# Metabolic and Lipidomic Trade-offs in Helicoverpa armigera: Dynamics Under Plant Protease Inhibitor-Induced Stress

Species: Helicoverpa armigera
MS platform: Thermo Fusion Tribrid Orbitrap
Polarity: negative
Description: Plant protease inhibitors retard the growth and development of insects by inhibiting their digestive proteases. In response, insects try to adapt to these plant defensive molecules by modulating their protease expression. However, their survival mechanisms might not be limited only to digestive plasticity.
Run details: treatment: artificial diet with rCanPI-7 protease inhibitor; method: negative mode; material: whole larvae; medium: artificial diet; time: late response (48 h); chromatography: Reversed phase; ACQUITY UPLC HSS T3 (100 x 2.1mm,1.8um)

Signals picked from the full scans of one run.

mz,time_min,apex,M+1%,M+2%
684.4617,9.50,9.5e4,44,12
853.4946,9.50,7.9e4,42,-
685.4825,9.50,7.4e4,63,26
735.5301,9.50,5.3e4,-,-
611.4452,9.50,4.9e4,40,31
809.4890,9.50,4.6e4,62,-
989.4694,9.50,3.4e4,46,-
915.4055,9.50,2.5e4,52,-
796.5140,9.50,2.4e4,-,-
983.3931,9.50,2.3e4,61,-
1057.4570,9.50,2.0e4,61,-
777.4177,9.50,1.9e4,46,-
1051.3812,9.50,1.7e4,47,-
707.4909,9.50,1.5e4,-,-
820.4370,9.50,1.5e4,-,-
575.4473,9.50,1.4e4,-,-
1125.4443,9.50,1.4e4,-,-
843.5336,9.50,1.4e4,-,-
638.4640,9.50,1.2e4,-,-
810.5292,9.50,1.1e4,-,-
911.4536,9.50,1.1e4,-,-
1193.4317,9.50,1.1e4,-,-
838.5246,9.50,1.1e4,-,-
740.5242,9.53,5.8e4,50,-
660.5047,9.53,4.1e4,-,-
712.5012,9.53,4.0e4,45,-
733.5750,9.53,2.8e4,33,-
775.5472,9.53,2.6e4,57,-
752.4496,9.53,1.4e4,-,-
843.4655,9.53,1.3e4,-,-
727.4885,9.53,1.3e4,-,-
775.4787,9.53,1.3e4,-,-
526.8562,9.53,1.2e4,-,-
811.4756,9.56,4.0e4,50,-
581.4792,9.56,3.0e4,43,-
879.4630,9.56,2.4e4,47,-
692.4749,9.56,1.6e4,-,-
649.5181,9.56,1.1e4,-,-
642.5325,9.56,9.3e3,-,-
715.4150,9.59,2.5e4,38,-
